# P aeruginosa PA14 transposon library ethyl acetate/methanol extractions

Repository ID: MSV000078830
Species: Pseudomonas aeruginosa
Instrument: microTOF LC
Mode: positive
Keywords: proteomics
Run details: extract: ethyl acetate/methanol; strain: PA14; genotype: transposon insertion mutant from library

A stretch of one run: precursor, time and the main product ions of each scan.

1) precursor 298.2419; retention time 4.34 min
158.0607 23
159.0716 72
160.0715 39
172.0793 100
173.0865 40
176.0725 18
177.0550 18
184.0868 16
185.0782 17
187.1000 16
198.0945 38
199.1143 15
202.1160 17
296.2079 51

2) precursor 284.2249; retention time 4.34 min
146.0683 18
158.0632 38
159.0734 100
162.0635 18
172.0803 33
176.0744 15
184.0795 96
185.0820 16
186.0636 28
198.0939 79
199.0985 19
212.1086 16
226.1294 15
240.1517 15

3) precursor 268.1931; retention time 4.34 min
158.0681 2
159.0734 26
160.0794 4
168.0853 9
172.0807 19
173.0870 3
183.0693 2
184.0812 100
185.0876 41
186.0950 14
198.0954 8
199.1033 3
210.0936 2

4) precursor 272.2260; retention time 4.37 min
130.0713 2
159.0723 100
160.0765 13
161.0790 2
168.0835 6
172.0808 40
173.0842 11
175.0690 3
184.0803 61
185.0857 35
186.0940 13
198.0946 7
199.0991 2
270.1904 92

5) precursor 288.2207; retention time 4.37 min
146.0645 16
147.0703 16
158.0652 28
159.0729 100
160.0780 23
162.0575 26
172.0805 50
175.0662 61
176.0723 16
186.0711 37
188.0757 35
198.0938 31
270.1894 18
286.1856 98

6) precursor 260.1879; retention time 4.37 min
118.0673 8
146.0650 21
147.0690 16
159.0691 14
174.0620 6
175.0663 100
176.0696 12
186.0581 37
187.0608 12
188.0727 31
190.0760 5
201.0750 5
202.0886 15
258.1569 19

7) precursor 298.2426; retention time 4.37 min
118.0673 12
159.0716 63
160.0750 22
170.0685 11
172.0822 100
173.0951 20
174.0687 13
184.0694 14
186.0920 12
198.0984 15
211.1034 13
212.1032 21
226.1240 12
296.2071 20

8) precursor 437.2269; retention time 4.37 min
236.0849 100
242.1565 65
271.0937 59
282.9327 68
289.0184 53
303.1268 71
369.1947 62

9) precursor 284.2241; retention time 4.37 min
159.0697 89
160.0792 32
162.0610 43
174.0554 33
175.0651 41
183.0704 46
184.0809 72
185.0857 33
186.0626 81
188.0733 29
198.0974 100
199.0953 32
212.1156 34
240.1429 32

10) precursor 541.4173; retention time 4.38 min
125.9446 2
157.1164 2
159.0719 4
172.0777 3
268.1735 2
270.1906 100
271.1961 15
272.2042 56
273.2085 12

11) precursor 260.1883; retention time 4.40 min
107.0745 3
142.0749 4
146.0639 20
147.0729 12
158.0674 8
161.0722 3
174.0570 5
175.0673 100
176.0750 5
186.0587 28
187.0653 3
188.0749 15
202.0940 6
258.1594 6

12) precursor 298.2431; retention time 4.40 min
146.0608 9
159.0711 73
160.0796 25
168.0962 9
172.0807 100
173.0930 30
184.0757 11
195.1007 11
197.0867 10
198.0979 19
199.1030 10
200.1033 10
225.1191 11
296.2082 58

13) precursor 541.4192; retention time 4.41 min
159.0802 2
184.0870 2
186.0902 3
214.1151 2
268.1739 2
270.1912 100
271.1945 25
272.2053 59
273.2003 3
274.2413 3
350.8493 4
368.0327 2
422.4144 4

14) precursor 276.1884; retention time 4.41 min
146.0613 3
147.0738 6
159.0722 3
172.0788 3
174.0842 3
175.0669 37
176.0701 5
188.0743 15
189.0798 4
202.0948 3
273.2089 11
274.1868 100
276.1898 2

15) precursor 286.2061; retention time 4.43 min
158.0653 23
159.0717 71
160.0774 27
162.0597 32
172.0802 27
175.0671 36
183.0723 18
184.0798 100
185.0860 23
186.0859 13
188.0752 18
198.0956 90
199.1023 22
240.1433 16

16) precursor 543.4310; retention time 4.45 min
184.0869 3
185.0915 3
270.1899 90
271.1937 20
272.2042 100
272.3369 3
273.2101 22
274.2093 4
286.1864 3
287.1300 3
300.0829 4
327.2495 3
451.4972 4
459.9883 3

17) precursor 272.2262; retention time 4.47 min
158.0664 2
159.0734 72
160.0764 11
168.0861 8
169.0884 2
172.0814 29
173.0861 6
175.0692 5
184.0810 68
185.0877 32
186.0943 12
198.0976 4
270.1923 100

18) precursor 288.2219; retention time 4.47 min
146.0648 22
147.0709 23
158.0650 17
159.0723 74
160.0790 13
162.0599 42
172.0811 15
174.0576 9
175.0687 86
176.0737 27
184.0836 10
188.0753 34
198.0977 29
286.1895 100

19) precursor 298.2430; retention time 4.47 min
158.0640 7
159.0721 100
160.0745 11
162.0606 8
172.0789 79
173.0802 9
174.0906 6
184.0803 7
185.0875 9
186.0912 10
198.0924 9
210.0955 10
212.1292 7
296.2072 22

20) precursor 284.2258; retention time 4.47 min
158.0614 21
159.0728 100
160.0802 15
168.0837 9
172.0805 45
173.0884 21
174.0654 12
175.0664 28
183.0733 11
184.0797 29
186.0611 35
198.0956 38
212.1113 13
226.1338 9

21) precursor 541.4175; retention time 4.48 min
185.0887 2
270.1906 100
271.1939 15
272.2054 44
273.2094 5

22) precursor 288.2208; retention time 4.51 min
130.0699 13
146.0636 12
147.0731 11
159.0714 76
160.0758 13
162.0592 28
172.0778 36
175.0679 100
176.0715 26
186.0660 21
188.0749 35
198.0962 13
270.1890 13
286.1910 67

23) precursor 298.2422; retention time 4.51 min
143.0797 6
158.0646 10
159.0723 86
160.0774 17
172.0802 100
173.0887 29
184.0820 16
185.0850 10
186.0833 9
198.0941 15
200.1130 8
210.1004 12
226.1281 6
296.2057 22

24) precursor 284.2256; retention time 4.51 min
146.0659 14
147.0702 36
158.0721 20
159.0735 49
160.0789 17
172.0829 24
174.0619 17
175.0698 100
182.0974 14
184.0817 35
186.0650 48
188.0726 16
189.0849 11
200.1036 20

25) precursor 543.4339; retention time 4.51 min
270.1904 20
271.1954 6
272.2070 100
273.2098 13

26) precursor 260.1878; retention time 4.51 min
118.0676 14
146.0687 12
147.0698 35
159.0674 14
170.1106 13
172.0866 11
175.0675 100
176.0647 12
186.0573 54
187.0569 14
188.0777 27
189.0849 15
235.0974 12
258.1529 34

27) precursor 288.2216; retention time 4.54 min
146.0677 8
147.0715 10
158.0649 8
159.0722 100
160.0730 7
162.0578 24
172.0800 31
175.0667 69
176.0707 11
186.0854 18
188.0755 13
214.1229 7
270.1899 6
286.1893 36

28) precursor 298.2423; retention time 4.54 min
92.0686 3
159.0726 100
160.0773 22
172.0806 81
173.0862 24
177.0408 4
183.0712 6
184.0782 19
185.0901 5
186.0998 7
198.0929 10
210.0978 5
224.1065 4
296.2053 24

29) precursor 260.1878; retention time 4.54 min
146.0685 10
147.0742 26
159.0802 6
174.0570 6
175.0677 100
176.0709 15
186.0569 35
188.0751 12
189.0881 6
200.1142 12
201.0754 8
258.1661 8

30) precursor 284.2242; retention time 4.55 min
147.0727 21
159.0714 100
172.0814 32
174.0600 48
175.0644 70
184.0800 85
185.0978 16
186.0611 85
188.0716 67
198.0975 17
201.0789 26
202.0890 23
211.1038 16
282.1939 21

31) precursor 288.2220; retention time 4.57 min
158.0654 9
159.0725 100
160.0767 10
162.0586 25
172.0798 26
173.0873 7
174.0606 5
175.0670 47
176.0717 12
186.0922 29
188.0751 12
200.1097 5
270.1880 8
286.1905 14

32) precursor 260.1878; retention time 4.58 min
130.0694 6
146.0661 17
147.0702 16
162.0684 5
172.0777 7
175.0660 100
176.0692 24
183.0675 6
186.0578 22
187.0562 6
188.0779 21
189.0808 5
202.0916 11
216.1115 6

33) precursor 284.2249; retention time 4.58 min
146.0647 31
147.0730 26
159.0710 80
172.0821 23
174.0560 16
175.0661 99
184.0812 47
185.0822 23
186.0616 100
187.0644 18
188.0737 25
198.0881 15
200.0721 18
202.0886 20

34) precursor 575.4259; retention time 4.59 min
159.0719 5
173.0909 4
232.1446 7
270.2022 6
286.1913 14
287.1992 5
288.1992 100
289.1942 12
290.2052 4
314.2244 4
342.1515 4
379.1073 5
382.0171 4
402.1725 5

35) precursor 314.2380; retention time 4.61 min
158.0634 43
159.0701 58
160.0849 26
172.0799 32
175.0685 35
176.0732 31
184.0778 100
185.0888 18
186.0860 13
188.0726 19
196.0807 31
198.0946 24
199.1002 15
227.0929 25

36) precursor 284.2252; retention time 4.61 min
146.0672 8
159.0692 17
168.0874 13
172.0788 26
174.0582 32
175.0679 100
176.0767 13
184.0797 39
185.0832 15
186.0587 86
188.0741 33
198.0907 12
200.0728 11
202.0861 9

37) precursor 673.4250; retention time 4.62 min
161.0636 26
169.0530 24
211.1402 33
227.1217 24
272.1750 16
315.1035 100
317.1007 17
329.1425 20
357.1940 35
381.2605 98
382.2660 22
484.4469 23
503.2540 51
527.3161 44

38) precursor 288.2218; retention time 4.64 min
146.0641 8
147.0718 17
159.0703 11
160.0799 4
162.0613 3
172.0818 4
174.0570 7
175.0669 100
176.0719 15
186.0608 28
188.0758 24
189.0792 8
202.0899 7
286.1946 37

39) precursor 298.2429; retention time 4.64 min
130.0697 6
158.0654 6
159.0724 81
160.0782 20
172.0806 100
173.0836 31
183.0717 6
184.0811 10
186.0927 7
196.0807 8
198.0967 10
210.0973 9
213.1182 4
296.2075 27

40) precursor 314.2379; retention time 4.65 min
146.0657 17
158.0608 26
159.0703 100
160.0769 42
162.0568 18
172.0810 47
174.0610 20
175.0667 32
184.0800 21
199.1117 15
212.1051 18
296.2064 19
296.3376 17
312.2030 16

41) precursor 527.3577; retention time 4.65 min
169.0562 51
211.1259 65
212.1423 20
230.2454 21
288.1788 23
357.1898 100
381.2686 83
382.2607 32
397.2288 23
423.2664 22
443.2732 18
483.4386 20
508.1611 19
525.3310 36

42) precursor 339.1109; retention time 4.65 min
120.0426 9
128.0638 11
137.0152 9
158.0769 9
160.0505 34
178.0319 11
180.0631 7
186.0635 97
190.0335 100
191.0354 12
220.0693 5
227.7472 6

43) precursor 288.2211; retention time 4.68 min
146.0649 11
147.0714 15
159.0711 10
172.0809 7
174.0609 6
175.0670 100
176.0721 14
186.0598 53
187.0668 9
188.0741 37
189.0793 12
202.0928 9
214.0979 3
286.1899 62

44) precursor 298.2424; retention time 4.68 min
145.0551 10
146.0643 5
158.0628 5
159.0724 76
160.0771 12
172.0804 100
173.0860 18
183.0743 5
185.0888 6
186.0959 6
198.0988 9
210.0956 10
211.1059 5
296.2056 21

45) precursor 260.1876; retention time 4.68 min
115.0604 10
146.0637 39
147.0698 28
158.0531 14
162.0658 9
170.0607 7
175.0615 100
176.0745 10
186.0644 21
188.0721 16
196.0816 11
198.0950 13
242.1474 9
258.1600 23

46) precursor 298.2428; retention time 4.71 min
146.0633 6
159.0729 100
160.0777 19
172.0801 77
173.0860 25
183.0727 6
184.0798 13
185.0864 5
186.0988 9
198.0962 14
199.1026 6
210.0955 17
212.1088 6
296.2059 41

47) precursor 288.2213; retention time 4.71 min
146.0643 14
147.0712 18
159.0735 5
172.0786 4
174.0587 5
175.0674 100
176.0714 18
184.0802 4
186.0608 42
187.0636 7
188.0756 26
189.0805 8
202.0906 10
286.1911 65

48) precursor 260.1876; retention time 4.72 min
118.0676 17
134.0620 18
144.0880 13
146.0610 25
147.0874 15
159.0760 10
160.0709 13
175.0654 100
176.0703 26
186.0634 42
188.0735 43
201.1209 14
258.1446 18

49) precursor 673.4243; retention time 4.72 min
120.9664 12
125.0595 13
125.1380 16
211.1399 26
315.1057 100
316.1100 16
333.1214 31
339.1058 16
357.1899 15
381.2637 91
382.2710 32
503.2480 32
527.3201 22
528.3246 20

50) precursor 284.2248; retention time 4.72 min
146.0645 10
147.0693 8
159.0705 21
172.0805 18
174.0617 7
175.0691 36
184.0804 39
185.0862 17
186.0593 100
188.0745 13
198.0991 7
199.1002 7
200.0716 8
202.0923 7

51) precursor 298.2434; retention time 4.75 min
130.0688 5
145.0564 3
146.0626 3
158.0647 3
159.0726 94
160.0774 14
172.0805 100
173.0864 17
184.0795 8
185.0880 4
186.0961 8
198.0963 7
199.0995 4
296.2032 10

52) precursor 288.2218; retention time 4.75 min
146.0658 10
147.0724 14
159.0725 4
172.0800 2
175.0678 100
176.0723 15
186.0590 22
187.0618 3
188.0759 26
189.0815 6
202.0910 4
286.1925 24

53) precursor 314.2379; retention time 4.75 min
146.0609 33
158.0663 29
159.0723 77
162.0593 35
172.0809 100
175.0642 83
183.0696 36
184.0791 56
188.0771 65
198.0972 30
202.0892 41
210.0895 28
296.2047 54
312.2394 49

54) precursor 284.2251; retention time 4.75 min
146.0633 14
147.0723 6
159.0709 13
172.0796 9
174.0613 7
175.0652 45
184.0761 18
185.0868 13
186.0599 100
187.0672 9
188.0756 25
189.0837 9
200.0746 11
202.0890 17

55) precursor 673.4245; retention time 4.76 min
85.0345 10
169.0563 9
211.1363 34
315.1145 67
316.1049 22
333.1093 17
358.1946 11
381.2631 100
382.2644 33
383.2651 10
503.2471 34
504.2470 15
527.3246 41
574.3135 9

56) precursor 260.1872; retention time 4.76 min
143.0797 14
146.0686 20
148.0784 14
156.0320 14
175.0637 100
176.0772 24
177.0553 11
186.0520 14
188.0751 16
189.0848 13
207.1587 17
258.1516 18

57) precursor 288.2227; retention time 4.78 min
146.0658 6
147.0731 17
159.0702 6
172.0843 3
174.0605 5
175.0677 100
176.0695 11
186.0610 25
187.0631 3
188.0756 28
189.0816 7
202.0903 5
286.1925 26

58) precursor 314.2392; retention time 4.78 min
158.0644 25
159.0726 100
160.0793 42
162.0612 18
172.0793 90
173.0850 18
174.0598 30
175.0656 59
184.0806 45
188.0763 45
198.0958 25
212.1111 19
296.2038 18
312.2354 29

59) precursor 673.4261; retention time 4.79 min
169.0605 6
185.0136 5
211.1336 13
315.1100 69
316.1150 13
317.1206 6
334.1234 6
357.1938 6
381.2637 100
382.2672 13
494.1914 6
503.2458 33
504.2649 9
527.3211 33

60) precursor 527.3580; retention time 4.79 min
174.0655 11
187.0567 24
211.1349 50
251.1059 12
305.1283 8
357.1913 100
359.2012 6
360.2241 8
381.2642 79
382.2717 15
383.2766 9
396.9495 8
421.2232 13

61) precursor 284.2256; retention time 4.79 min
146.0642 15
159.0718 22
160.0805 11
168.0857 6
172.0792 26
174.0579 12
175.0674 29
184.0806 48
185.0862 23
186.0600 100
187.0564 6
188.0746 16
198.0968 6
202.0898 11

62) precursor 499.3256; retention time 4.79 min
169.0514 6
183.1007 31
184.1044 9
187.0567 21
189.0146 5
205.0265 5
211.1352 13
212.1364 4
329.1595 44
330.1561 10
331.1718 4
353.2355 100
354.2401 25
357.1957 27

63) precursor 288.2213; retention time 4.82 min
146.0624 8
147.0726 13
159.0699 5
172.0783 10
174.0645 8
175.0671 100
176.0693 9
186.0595 66
187.0634 9
188.0739 18
189.0815 9
200.0772 7
202.0934 5
286.1904 55

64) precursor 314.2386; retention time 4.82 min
158.0639 16
159.0714 100
160.0763 20
162.0586 19
172.0810 47
174.0580 23
175.0678 64
176.0738 41
188.0727 36
198.0988 16
202.0896 41
216.1083 19
296.2050 19
312.2375 51

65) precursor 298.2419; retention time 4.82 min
146.0611 10
159.0733 100
160.0742 16
172.0806 89
173.0872 33
183.0751 19
184.0806 67
185.0841 37
186.0884 18
198.1009 13
199.1045 9
210.0910 16
214.1244 9
296.2058 37

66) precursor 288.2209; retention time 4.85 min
146.0664 12
147.0734 12
158.0691 2
174.0591 7
175.0664 73
176.0729 14
186.0598 72
187.0613 14
188.0753 29
189.0795 12
200.0764 6
201.0804 2
202.0883 8
286.1868 100

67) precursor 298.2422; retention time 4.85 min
146.0639 13
159.0734 100
160.0769 27
172.0813 75
175.0711 11
183.0736 11
184.0822 73
185.0835 47
186.0952 20
187.1005 13
196.0906 20
198.0991 15
210.0983 14
296.2009 37

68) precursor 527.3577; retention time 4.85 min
169.0508 30
174.0657 18
187.0657 32
211.1358 95
212.1334 35
229.1542 16
339.1646 18
357.1925 84
358.1862 66
381.2710 100
382.2678 16
409.1710 16
422.2842 23
424.2834 15

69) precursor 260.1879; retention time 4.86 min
130.0699 8
143.0722 7
146.0661 26
147.0700 13
159.0644 9
162.0528 8
175.0664 100
176.0673 20
185.0659 8
186.0510 13
188.0783 11
189.0826 6
245.1223 7
258.1596 8

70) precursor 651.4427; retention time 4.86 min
81.0733 7
108.0928 8
135.1232 20
153.0581 16
153.1329 96
165.1263 7
171.0681 8
171.1431 100
172.1476 9
181.1329 7
189.1447 10
190.1558 8
239.0981 8
275.1176 8

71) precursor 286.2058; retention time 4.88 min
146.0648 15
147.0727 9
174.0606 5
175.0675 55
176.0719 5
184.0772 3
186.0606 100
187.0637 19
188.0745 18
189.0812 4
200.0750 11
201.0811 5
202.0896 15
214.0952 3

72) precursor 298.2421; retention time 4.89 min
145.0616 5
146.0536 6
159.0718 100
160.0695 7
168.0802 13
172.0806 41
173.0846 25
183.0770 7
184.0792 73
185.0873 51
186.0942 21
210.0947 10
211.0980 6
296.2101 10

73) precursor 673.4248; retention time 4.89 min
169.0472 10
211.1323 45
212.1355 9
315.1118 41
316.1079 10
333.1161 14
357.1914 9
381.2664 100
382.2646 14
433.2269 7
503.2478 39
504.2693 11
527.3267 34
528.3119 11

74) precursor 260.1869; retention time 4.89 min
143.0801 20
146.0611 34
159.0738 18
162.0612 18
167.0736 17
174.0576 15
175.0666 100
176.0733 44
177.0812 16
186.0648 28
188.0753 32
189.0853 15
198.1044 13
258.1656 18

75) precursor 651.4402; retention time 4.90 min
83.0963 5
95.0949 4
97.0715 6
101.0609 8
111.1226 7
135.1200 23
153.1322 100
154.1399 5
171.0766 5
171.1436 66
189.1556 14
239.0992 9
257.1044 7
293.1251 13

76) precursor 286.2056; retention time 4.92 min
146.0658 12
147.0709 15
148.0709 4
158.0625 4
175.0664 59
176.0725 8
184.0764 4
186.0603 100
187.0612 17
188.0748 24
189.0779 9
200.0768 8
201.0835 6
202.0879 11

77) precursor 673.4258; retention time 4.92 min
169.0500 5
211.1362 20
315.1109 100
316.1093 8
333.1203 15
357.1914 17
381.1566 4
381.2679 98
382.2695 17
503.2507 43
504.2584 15
505.2598 5
527.3222 53
528.3212 7

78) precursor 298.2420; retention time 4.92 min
156.0880 5
159.0695 47
160.0750 8
168.0864 7
172.0813 56
173.0880 10
184.0799 100
185.0863 61
186.0942 18
197.0887 4
198.0975 10
199.1035 6
210.0950 16
296.2087 25

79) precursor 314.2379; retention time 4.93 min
146.0639 31
147.0744 16
159.0718 90
160.0825 22
162.0631 23
172.0803 32
173.0850 21
174.0558 19
175.0646 100
187.0658 14
188.0852 30
200.1098 20
310.1151 14
312.2346 96

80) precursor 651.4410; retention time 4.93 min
83.0893 4
85.0307 5
97.0705 4
135.1220 22
136.1243 4
153.0606 6
153.1325 100
154.1327 9
171.0712 7
171.1431 87
172.1457 6
189.1547 9
239.0947 10
275.1129 5

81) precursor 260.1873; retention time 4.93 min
146.0688 13
159.0806 11
162.0610 9
173.0916 10
175.0683 100
177.0725 25
182.1036 12
188.0697 21
202.1257 14
203.0965 11
214.0876 15
258.1550 9

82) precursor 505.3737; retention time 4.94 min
83.0945 13
93.0684 12
109.1025 10
135.1231 100
136.1216 9
153.1327 72
154.1385 9
155.1339 10
171.1427 73
229.1640 12
245.0326 11
257.2035 12
266.2781 9
381.1720 9

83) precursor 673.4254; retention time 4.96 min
113.0319 9
169.0542 8
211.1374 7
315.1103 77
316.1132 7
333.1190 34
357.2017 5
380.9101 6
381.2646 100
382.2687 27
384.2765 6
503.2488 22
527.3217 47
528.3264 18

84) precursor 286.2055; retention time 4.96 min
118.0676 3
146.0666 10
147.0714 9
162.0526 4
172.0781 6
174.0605 13
175.0667 55
186.0591 100
187.0642 8
188.0771 14
198.1045 4
200.0770 7
201.0858 3
202.0909 15

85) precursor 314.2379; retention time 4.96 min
158.0609 11
159.0725 64
160.0779 19
172.0841 23
174.0590 12
175.0665 100
184.0803 33
187.0567 10
188.0748 49
189.0782 33
198.0919 15
199.0817 13
200.0801 12
312.2384 61

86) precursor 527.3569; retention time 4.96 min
159.0723 8
169.0529 13
187.0567 16
211.1355 69
223.1439 7
254.1657 6
298.2091 8
352.7265 11
357.1911 100
358.1975 21
380.2386 8
381.2642 61
382.2600 13
383.2627 7

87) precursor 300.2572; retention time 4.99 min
159.0729 44
160.0773 7
168.0872 7
169.0922 2
172.0806 35
173.0878 7
177.0474 2
184.0814 39
185.0869 20
186.0969 11
198.0954 7
199.1006 2
298.2228 100

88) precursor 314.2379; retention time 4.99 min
146.0636 48
159.0721 59
160.0774 26
172.0809 38
173.0859 14
174.0612 17
175.0676 84
176.0707 19
184.0800 24
185.0847 12
188.0749 41
189.0789 12
198.0941 26
312.2379 100

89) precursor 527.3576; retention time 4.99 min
112.1260 5
153.1320 5
169.0544 7
187.0642 14
193.1299 4
199.0656 5
211.1332 58
212.1423 5
300.2545 4
357.1940 73
358.2016 11
379.3828 5
381.2668 100
382.2629 16

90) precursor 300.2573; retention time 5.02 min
145.0563 2
146.0634 3
159.0730 46
160.0775 4
171.0712 2
172.0802 30
173.0848 10
175.0598 2
184.0818 35
185.0851 29
186.0951 10
198.0999 3
298.2213 100

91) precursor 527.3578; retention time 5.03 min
129.1124 4
187.0623 11
211.1363 53
212.1431 4
221.1020 6
313.1086 4
340.1519 5
357.1917 65
358.1958 15
359.2072 4
381.2657 100
382.2703 18
383.2786 12
525.2911 4
